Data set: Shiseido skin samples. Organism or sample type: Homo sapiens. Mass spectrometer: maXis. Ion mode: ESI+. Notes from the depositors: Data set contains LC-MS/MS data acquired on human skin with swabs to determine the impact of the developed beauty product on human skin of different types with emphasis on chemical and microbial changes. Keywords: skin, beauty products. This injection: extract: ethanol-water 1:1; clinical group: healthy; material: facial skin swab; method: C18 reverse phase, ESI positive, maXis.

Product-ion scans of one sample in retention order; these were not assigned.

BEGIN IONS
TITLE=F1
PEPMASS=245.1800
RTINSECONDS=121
243.215 15
241.085 28
229.120 49
216.971 48
203.061 100
181.079 58
147.109 51
144.105 53
141.108 62
129.106 63
86.097 85
END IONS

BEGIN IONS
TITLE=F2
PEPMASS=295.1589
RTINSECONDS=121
295.161 100
278.141 8
273.951 12
270.125 2
269.159 10
250.166 12
249.159 55
249.043 4
231.148 6
215.889 10
197.934 9
176.103 15
176.068 19
132.992 8
END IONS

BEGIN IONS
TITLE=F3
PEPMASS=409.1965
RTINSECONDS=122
395.220 62
388.882 53
371.689 80
352.854 52
350.885 48
318.062 63
313.943 99
302.127 70
294.099 100
288.205 50
268.176 51
201.071 62
184.101 47
169.135 55
157.081 53
156.071 76
87.037 74
84.042 65
END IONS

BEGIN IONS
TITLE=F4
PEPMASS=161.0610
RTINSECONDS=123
161.064 100
148.057 5
145.020 1
143.997 1
140.049 1
139.051 21
126.044 5
117.038 3
84.960 1
END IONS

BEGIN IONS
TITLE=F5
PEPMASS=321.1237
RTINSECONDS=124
319.133 17
304.150 26
277.096 27
276.157 19
261.159 16
251.077 39
245.094 15
241.936 21
233.072 22
207.050 16
205.095 20
189.029 15
158.120 15
136.104 26
136.075 100
121.061 18
116.081 14
101.057 22
END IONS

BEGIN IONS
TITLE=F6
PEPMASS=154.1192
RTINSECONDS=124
154.123 100
144.098 7
113.114 9
112.106 34
110.978 13
107.012 13
95.089 11
93.074 10
85.013 8
END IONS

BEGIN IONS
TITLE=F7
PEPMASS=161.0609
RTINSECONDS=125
161.064 100
148.054 8
145.015 4
139.050 33
126.042 9
117.040 5
113.035 2
100.991 2
END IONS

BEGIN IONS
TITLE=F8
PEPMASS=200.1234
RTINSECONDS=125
200.127 75
155.124 9
154.122 100
112.112 17
95.085 11
END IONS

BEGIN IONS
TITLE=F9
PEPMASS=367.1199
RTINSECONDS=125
322.127 13
321.121 100
277.094 19
251.079 14
233.069 15
207.052 7
189.043 7
END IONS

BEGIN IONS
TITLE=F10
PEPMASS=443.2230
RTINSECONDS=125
302.148 44
163.063 7
161.063 100
END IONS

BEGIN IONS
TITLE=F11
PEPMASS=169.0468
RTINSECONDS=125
169.048 100
160.991 31
151.116 15
147.037 20
129.952 11
116.964 10
112.014 14
END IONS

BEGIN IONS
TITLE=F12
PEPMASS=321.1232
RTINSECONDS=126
304.152 32
303.171 11
302.109 8
277.087 12
275.082 13
268.131 10
251.087 12
249.037 10
207.065 9
189.048 11
181.042 11
178.065 15
166.086 7
161.068 10
158.118 13
156.053 14
137.079 36
136.075 100
END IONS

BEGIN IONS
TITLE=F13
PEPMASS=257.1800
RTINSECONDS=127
239.153 38
235.045 22
234.955 23
221.008 17
161.058 29
159.146 16
158.116 100
158.094 14
END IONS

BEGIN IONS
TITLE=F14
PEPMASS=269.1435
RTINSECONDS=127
253.993 8
253.162 11
251.148 10
234.949 18
226.216 6
224.162 8
223.143 100
198.936 8
186.931 8
181.100 8
161.065 12
130.072 14
129.066 12
123.080 8
112.112 22
95.086 12
95.071 11
84.044 10
END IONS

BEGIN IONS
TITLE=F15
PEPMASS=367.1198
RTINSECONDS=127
322.125 11
321.120 100
277.095 13
251.079 8
233.068 10
207.053 5
END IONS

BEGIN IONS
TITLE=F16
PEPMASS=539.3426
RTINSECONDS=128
539.348 7
321.120 13
283.174 19
258.188 14
257.185 100
END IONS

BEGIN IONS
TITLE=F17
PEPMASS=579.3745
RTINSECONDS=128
579.383 65
321.121 10
298.220 21
297.217 56
295.164 12
284.178 5
283.174 34
281.192 15
280.190 100
234.183 14
136.078 4
END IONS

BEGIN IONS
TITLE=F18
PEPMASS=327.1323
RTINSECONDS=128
308.134 13
307.132 100
283.174 6
195.059 7
193.063 29
177.110 4
END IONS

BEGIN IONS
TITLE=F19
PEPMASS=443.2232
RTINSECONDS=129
443.220 14
399.155 19
397.164 17
396.172 36
395.163 100
395.097 11
383.361 13
330.184 10
328.127 10
303.146 16
302.145 30
263.077 12
259.133 11
219.050 10
175.030 10
166.007 14
161.065 29
158.115 24
END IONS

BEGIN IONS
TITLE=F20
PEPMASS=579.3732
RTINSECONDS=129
579.381 88
577.273 14
575.844 13
572.487 14
561.272 14
542.675 18
537.285 14
514.870 14
513.042 15
484.254 14
396.298 16
298.215 50
297.212 100
283.175 53
281.193 17
280.190 86
234.190 40
141.103 14
END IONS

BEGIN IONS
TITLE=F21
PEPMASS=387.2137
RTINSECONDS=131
370.880 28
369.192 26
368.889 35
314.841 26
279.968 33
252.903 31
251.151 28
226.119 26
219.121 58
207.121 26
151.095 26
145.085 52
136.087 27
134.085 32
133.087 100
119.077 41
102.051 26
101.085 42
END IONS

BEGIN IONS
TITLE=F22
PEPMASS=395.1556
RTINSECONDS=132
393.178 37
376.224 31
375.916 27
369.161 42
354.930 50
351.134 100
348.652 27
336.178 36
328.195 29
307.105 53
306.964 27
289.103 27
263.078 33
244.113 47
237.055 35
211.061 39
175.019 26
120.082 30
END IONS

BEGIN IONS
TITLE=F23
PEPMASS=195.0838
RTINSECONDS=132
195.086 100
180.082 4
177.113 24
176.977 79
176.068 18
175.964 16
173.076 26
158.966 36
151.033 17
138.062 14
END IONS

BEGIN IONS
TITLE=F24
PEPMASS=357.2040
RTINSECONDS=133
313.184 22
295.175 8
269.155 18
251.150 11
239.151 10
207.120 29
195.122 25
189.112 59
177.112 53
171.097 7
163.095 14
151.095 14
145.086 78
133.085 100
131.070 7
102.065 7
101.059 42
89.060 59
END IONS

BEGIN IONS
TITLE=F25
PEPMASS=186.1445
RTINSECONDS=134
186.147 100
183.112 24
181.973 13
169.120 29
145.003 20
141.091 26
134.969 18
123.082 19
95.086 75
84.959 23
END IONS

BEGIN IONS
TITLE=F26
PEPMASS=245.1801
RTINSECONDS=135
230.061 10
221.045 14
219.209 10
216.966 12
198.129 12
197.127 10
177.138 5
133.106 10
132.102 17
120.075 15
88.096 11
86.095 100
END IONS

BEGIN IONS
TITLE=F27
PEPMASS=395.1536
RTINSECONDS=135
393.184 60
376.252 33
374.895 34
368.191 39
351.131 100
342.338 38
317.807 44
307.100 48
301.108 36
263.072 34
223.043 33
215.137 32
207.054 49
166.066 38
157.083 35
120.080 60
117.074 39
88.040 31
END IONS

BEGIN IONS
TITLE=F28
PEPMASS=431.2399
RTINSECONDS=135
395.164 100
391.978 29
369.212 50
358.216 27
325.183 47
307.099 29
263.147 41
263.078 41
225.132 44
219.126 27
207.119 24
195.124 71
181.102 28
163.095 71
151.098 24
145.084 49
133.085 57
101.059 88
END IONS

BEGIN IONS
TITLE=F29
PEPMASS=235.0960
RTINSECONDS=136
231.052 13
229.152 14
217.862 12
216.996 12
213.087 100
209.073 15
206.073 22
204.082 74
198.080 14
194.034 13
193.091 17
182.069 82
176.070 20
175.120 16
167.065 65
160.056 55
154.050 21
138.048 17
END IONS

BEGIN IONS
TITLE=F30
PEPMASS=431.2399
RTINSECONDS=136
412.839 22
396.161 43
395.159 100
387.224 18
369.217 17
350.927 21
289.168 17
272.119 23
263.154 22
207.122 70
189.120 20
163.095 38
151.097 39
145.083 28
134.089 24
133.087 63
101.059 28
89.060 24
END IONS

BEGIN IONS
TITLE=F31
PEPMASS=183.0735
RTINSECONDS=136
183.077 100
181.037 2
161.064 30
148.055 2
139.050 10
END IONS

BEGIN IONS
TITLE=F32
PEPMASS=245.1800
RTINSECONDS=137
232.101 6
227.097 13
207.067 23
198.126 38
193.063 16
183.082 27
132.091 15
129.102 19
87.100 15
86.959 6
86.095 100
END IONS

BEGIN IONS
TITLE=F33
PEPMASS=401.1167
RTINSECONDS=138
366.151 17
365.146 100
327.199 23
321.123 13
303.111 5
277.091 17
251.078 11
235.103 6
233.068 12
207.048 4
189.044 6
184.063 5
145.086 7
101.060 4
89.061 5
END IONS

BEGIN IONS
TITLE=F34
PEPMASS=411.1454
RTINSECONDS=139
366.151 15
365.148 100
321.120 12
277.096 10
251.078 9
233.069 10
207.053 6
END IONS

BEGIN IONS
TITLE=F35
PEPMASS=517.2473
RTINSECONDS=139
383.126 5
382.124 22
381.120 100
379.121 10
337.095 10
328.205 10
327.200 82
293.066 12
249.040 10
205.019 4
191.064 12
133.085 11
END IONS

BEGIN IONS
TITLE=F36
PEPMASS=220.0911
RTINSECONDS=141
211.091 9
207.056 9
205.037 5
199.081 6
198.081 100
189.042 11
176.070 66
175.061 14
175.027 6
167.064 29
155.062 6
154.056 42
152.057 12
145.053 13
139.055 5
132.043 14
131.003 7
112.114 5
END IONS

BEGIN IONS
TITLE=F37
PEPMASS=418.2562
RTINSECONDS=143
418.262 5
403.239 4
402.241 18
401.296 5
401.238 100
177.112 4
133.086 13
END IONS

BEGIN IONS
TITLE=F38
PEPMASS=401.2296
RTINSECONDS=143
357.206 16
313.183 12
295.181 17
251.146 18
215.122 15
207.126 12
203.137 9
195.121 16
189.112 35
177.110 46
146.091 10
145.086 35
133.085 100
131.068 9
101.059 32
99.042 11
89.061 36
87.047 11
END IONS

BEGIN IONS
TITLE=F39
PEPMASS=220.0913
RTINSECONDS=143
220.095 100
211.085 3
209.064 3
207.050 3
198.083 16
193.038 2
176.072 12
172.995 2
167.110 2
167.063 11
163.029 3
154.054 2
152.056 2
145.049 4
131.022 2
117.034 3
95.079 2
93.070 3
END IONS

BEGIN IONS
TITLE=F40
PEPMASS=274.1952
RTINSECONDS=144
257.242 22
256.134 31
251.043 24
247.087 18
236.934 18
199.152 22
198.149 100
188.063 20
184.080 31
181.124 22
171.045 22
159.092 28
153.130 27
141.107 24
140.107 59
139.030 18
134.092 21
95.084 26
END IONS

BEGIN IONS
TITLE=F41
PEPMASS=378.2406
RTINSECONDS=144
358.927 60
353.809 79
331.210 94
324.193 56
324.131 85
315.210 60
312.097 87
286.130 60
269.103 82
261.130 95
186.121 61
185.978 61
184.071 89
180.104 58
176.068 72
167.104 75
112.107 55
86.097 100
END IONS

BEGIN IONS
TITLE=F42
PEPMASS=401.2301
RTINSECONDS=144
383.232 10
357.216 8
341.013 9
314.205 12
313.184 11
239.151 16
215.126 13
207.120 8
203.136 15
195.121 21
190.117 7
189.108 16
177.110 45
175.104 8
145.083 14
133.085 100
101.060 13
89.060 18
END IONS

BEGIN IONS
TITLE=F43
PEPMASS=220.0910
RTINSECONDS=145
211.048 7
198.077 19
198.012 6
175.027 6
174.072 11
167.064 100
161.065 9
154.057 19
145.052 46
145.017 6
141.031 7
133.103 7
132.044 10
130.047 9
93.069 5
END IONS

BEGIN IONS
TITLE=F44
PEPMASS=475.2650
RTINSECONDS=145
413.252 25
401.239 42
325.182 42
313.184 42
307.172 25
269.157 49
257.085 26
251.148 61
225.135 26
207.125 54
201.129 27
195.121 48
187.093 36
177.109 28
145.083 62
133.086 100
101.060 36
89.061 33
END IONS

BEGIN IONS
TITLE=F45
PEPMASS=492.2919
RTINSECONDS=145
477.275 9
476.275 21
475.275 100
189.114 4
163.093 10
145.084 7
133.087 13
101.063 11
END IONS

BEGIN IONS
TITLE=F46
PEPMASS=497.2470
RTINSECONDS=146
494.055 12
429.102 7
423.904 11
415.252 8
410.179 14
409.172 100
409.126 7
372.235 8
371.230 15
365.147 9
363.161 9
321.122 8
306.699 7
258.114 12
207.049 8
137.081 8
125.071 8
89.057 9
END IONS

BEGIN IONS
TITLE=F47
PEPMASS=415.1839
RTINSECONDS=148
413.194 15
397.196 12
396.190 42
395.186 100
371.225 11
307.132 8
263.107 12
229.056 5
219.080 17
195.059 16
193.064 31
175.056 9
END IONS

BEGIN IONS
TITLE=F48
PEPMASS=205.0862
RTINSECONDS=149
205.090 100
190.047 1
189.042 3
183.077 30
161.064 20
152.059 3
139.052 2
END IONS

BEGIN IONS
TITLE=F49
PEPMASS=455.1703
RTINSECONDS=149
410.176 25
409.175 100
365.144 11
321.119 5
277.091 7
259.080 5
251.080 6
233.067 19
208.054 5
207.055 8
189.040 7
132.064 5
END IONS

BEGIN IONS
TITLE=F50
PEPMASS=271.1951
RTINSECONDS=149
255.145 11
254.137 100
234.952 4
208.130 4
158.117 15
114.054 8
95.084 19
86.096 8
END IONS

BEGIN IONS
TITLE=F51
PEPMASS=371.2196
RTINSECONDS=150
355.195 50
353.205 11
327.199 15
309.186 11
290.214 12
283.173 21
272.124 13
265.161 20
239.151 25
235.052 12
231.009 14
221.137 19
178.118 34
177.112 31
134.102 15
133.116 17
133.084 100
89.059 65
END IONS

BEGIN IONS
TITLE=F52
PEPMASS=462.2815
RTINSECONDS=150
446.267 28
445.264 100
239.144 5
189.111 5
177.112 7
145.086 5
133.084 12
89.058 7
END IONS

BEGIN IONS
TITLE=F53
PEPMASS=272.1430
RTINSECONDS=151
272.147 60
255.234 4
255.139 21
254.137 100
252.960 6
226.139 7
199.963 4
158.112 5
114.054 5
95.084 12
END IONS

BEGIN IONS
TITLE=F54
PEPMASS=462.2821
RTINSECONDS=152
447.268 11
446.268 19
445.263 100
221.137 7
195.120 5
189.108 5
177.112 5
133.084 21
89.058 5
END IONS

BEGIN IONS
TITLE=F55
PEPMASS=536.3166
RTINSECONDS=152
533.991 5
521.302 12
520.303 25
519.304 100
492.244 5
489.226 16
479.246 6
468.241 9
467.235 11
376.004 4
373.182 5
336.063 6
263.157 4
155.069 5
146.084 5
145.084 10
134.087 5
133.091 9
END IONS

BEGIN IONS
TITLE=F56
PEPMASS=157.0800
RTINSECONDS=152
157.082 100
141.090 1
138.986 4
136.080 4
134.039 3
124.970 5
120.973 3
110.081 3
106.963 4
95.085 12
END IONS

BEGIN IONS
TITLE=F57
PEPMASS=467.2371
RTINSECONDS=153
465.666 68
425.242 65
395.009 73
337.071 65
332.863 66
325.111 86
288.206 65
249.038 100
247.028 83
234.093 97
224.054 68
217.915 68
209.012 95
177.108 85
177.036 82
175.045 98
116.072 83
86.097 91
END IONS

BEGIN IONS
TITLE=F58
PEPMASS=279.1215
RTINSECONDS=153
277.116 36
251.072 34
249.100 75
248.123 78
237.064 57
233.066 97
232.120 76
227.109 47
224.103 44
216.974 44
211.089 46
204.099 100
189.074 77
167.058 34
166.082 68
164.964 53
138.077 55
120.075 33
END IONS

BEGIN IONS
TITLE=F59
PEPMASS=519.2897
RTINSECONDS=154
517.291 51
507.503 42
498.491 70
457.190 46
454.204 48
453.198 42
415.283 57
409.184 56
395.979 41
314.852 41
298.140 77
246.072 54
233.071 67
227.103 100
177.108 86
146.139 48
145.080 47
133.085 99
END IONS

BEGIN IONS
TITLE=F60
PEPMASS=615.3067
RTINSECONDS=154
607.297 67
601.274 37
589.583 70
548.311 43
513.221 39
475.270 37
454.199 28
453.193 100
440.203 45
415.259 80
395.149 36
363.171 30
328.057 34
310.929 43
261.134 28
259.076 29
227.107 32
200.227 31
END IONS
